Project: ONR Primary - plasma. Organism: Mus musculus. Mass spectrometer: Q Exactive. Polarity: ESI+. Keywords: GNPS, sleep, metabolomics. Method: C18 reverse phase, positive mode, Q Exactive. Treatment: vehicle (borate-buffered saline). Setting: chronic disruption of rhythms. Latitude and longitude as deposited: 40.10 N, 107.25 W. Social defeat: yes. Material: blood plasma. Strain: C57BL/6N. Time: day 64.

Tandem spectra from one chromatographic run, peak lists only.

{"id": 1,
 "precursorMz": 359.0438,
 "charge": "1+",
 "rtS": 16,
 "mz": [359.0435,269.0480,199.9904,287.0585,204.0243,301.0376,132.0030,62.9821,255.0326,257.0482,315.0531,138.0524,134.0186,146.0185],
 "intensity": [1000,571,187,164,138,122,103,92,84,80,51,49,43,40]}

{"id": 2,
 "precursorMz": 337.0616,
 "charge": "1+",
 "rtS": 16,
 "mz": [337.0614,204.0243,132.0031,279.0558,203.0765,175.0453,247.0664,138.0524,178.0086,217.0559,146.0187,233.0506,221.0873,62.9821],
 "intensity": [1000,287,185,168,142,89,69,68,67,65,64,53,52,42]}

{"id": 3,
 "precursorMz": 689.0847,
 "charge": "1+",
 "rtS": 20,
 "mz": [315.0793,353.0359,396.9952,316.0826,337.0612,182.0423,112.8954],
 "intensity": [1000,387,157,57,31,25,22]}

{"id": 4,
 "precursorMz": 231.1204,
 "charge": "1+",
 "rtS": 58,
 "mz": [231.1200,85.0284,145.8533,130.0839,175.8230,109.8663,186.2139,53.9480,56.0681],
 "intensity": [1000,292,77,75,75,73,71,65,58]}

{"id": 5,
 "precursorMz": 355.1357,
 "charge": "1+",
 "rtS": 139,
 "mz": [355.1347,190.1224,140.1162,322.8076,199.1832,139.9092,59.8916,144.9931],
 "intensity": [1000,354,73,69,64,61,58,58]}

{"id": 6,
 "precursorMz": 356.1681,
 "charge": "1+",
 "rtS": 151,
 "mz": [356.1694,113.1373,243.0363],
 "intensity": [1000,30,29]}

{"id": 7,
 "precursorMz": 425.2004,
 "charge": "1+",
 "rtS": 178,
 "mz": [365.1664,425.1996,322.1637,242.9883,166.0800,53.0707],
 "intensity": [1000,825,144,71,68,54]}

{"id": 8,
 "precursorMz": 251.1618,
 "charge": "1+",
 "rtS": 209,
 "mz": [251.1614,77.9516,191.8581,52.9242],
 "intensity": [1000,45,43,37]}

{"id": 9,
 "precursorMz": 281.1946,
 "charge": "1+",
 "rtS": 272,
 "mz": [281.1940,221.1623,83.0218,82.9452,246.0694,251.8569,109.0858,247.2471,64.0853,159.8362,52.0219],
 "intensity": [1000,280,225,66,62,59,51,49,48,45,38]}

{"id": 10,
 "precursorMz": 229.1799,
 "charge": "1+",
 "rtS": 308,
 "mz": [148.0864,125.6498,72.5158,102.4117,144.5516,53.8724,56.0617],
 "intensity": [1000,841,836,751,728,702,688]}

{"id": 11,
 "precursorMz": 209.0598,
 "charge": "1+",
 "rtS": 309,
 "mz": [209.0597,84.9596,163.1119,149.0601,173.1631,112.9439,52.9586],
 "intensity": [1000,103,36,35,26,23,21]}

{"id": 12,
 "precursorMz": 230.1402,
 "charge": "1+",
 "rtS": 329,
 "mz": [230.1400,58.0656,148.0872,124.0874,192.9109,84.9596,202.2168,174.9014],
 "intensity": [1000,158,98,80,74,66,60,60]}

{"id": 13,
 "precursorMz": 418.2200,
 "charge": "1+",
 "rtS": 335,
 "mz": [119.0856,120.0889,121.0925,140.0375,218.2420,56.0192],
 "intensity": [1000,717,335,194,54,35]}

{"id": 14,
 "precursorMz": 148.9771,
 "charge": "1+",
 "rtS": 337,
 "mz": [121.0282,121.1012,93.0700,148.9770,107.0494,105.0331,90.9034],
 "intensity": [1000,682,635,617,542,487,459]}

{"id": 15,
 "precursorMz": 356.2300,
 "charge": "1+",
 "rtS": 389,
 "mz": [320.2557,321.2597,227.1280,121.0648,165.0910,90.9767,57.0704,89.0597,356.2314],
 "intensity": [1000,113,101,69,32,26,25,25,22]}

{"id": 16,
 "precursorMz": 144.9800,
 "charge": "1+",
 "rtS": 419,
 "mz": [121.9661,62.9294,103.9555,144.9821],
 "intensity": [1000,184,139,34]}

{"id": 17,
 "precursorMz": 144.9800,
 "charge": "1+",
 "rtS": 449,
 "mz": [121.9660,62.9294,103.9555,144.9822],
 "intensity": [1000,199,137,29]}

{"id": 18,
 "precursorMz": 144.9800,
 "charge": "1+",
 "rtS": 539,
 "mz": [121.9660,62.9294,103.9555,144.9821],
 "intensity": [1000,180,147,31]}

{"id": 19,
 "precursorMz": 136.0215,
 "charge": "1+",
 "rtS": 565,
 "mz": [136.0215,125.9371],
 "intensity": [1000,43]}

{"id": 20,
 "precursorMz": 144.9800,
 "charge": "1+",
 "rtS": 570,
 "mz": [121.9661,62.9294,103.9555,144.9823],
 "intensity": [1000,206,135,31]}

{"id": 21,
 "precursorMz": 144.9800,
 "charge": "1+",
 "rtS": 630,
 "mz": [121.9660,62.9294,103.9555],
 "intensity": [1000,175,102]}

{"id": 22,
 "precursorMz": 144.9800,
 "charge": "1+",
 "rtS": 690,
 "mz": [121.9660,62.9294,103.9554,144.9827],
 "intensity": [1000,178,151,27]}

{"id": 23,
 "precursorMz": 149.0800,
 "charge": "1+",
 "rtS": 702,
 "mz": [149.0821,68.0498,108.0554,141.0659,107.0601,121.0757,84.0285],
 "intensity": [1000,89,49,49,34,31,23]}

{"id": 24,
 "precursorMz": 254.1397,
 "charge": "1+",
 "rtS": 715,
 "mz": [254.1398,117.9592,172.0866,213.1129,220.8834,188.9661,59.9411,124.0003,176.1374,160.9121,108.0172,66.0340],
 "intensity": [1000,129,111,101,95,61,53,53,53,51,50,44]}
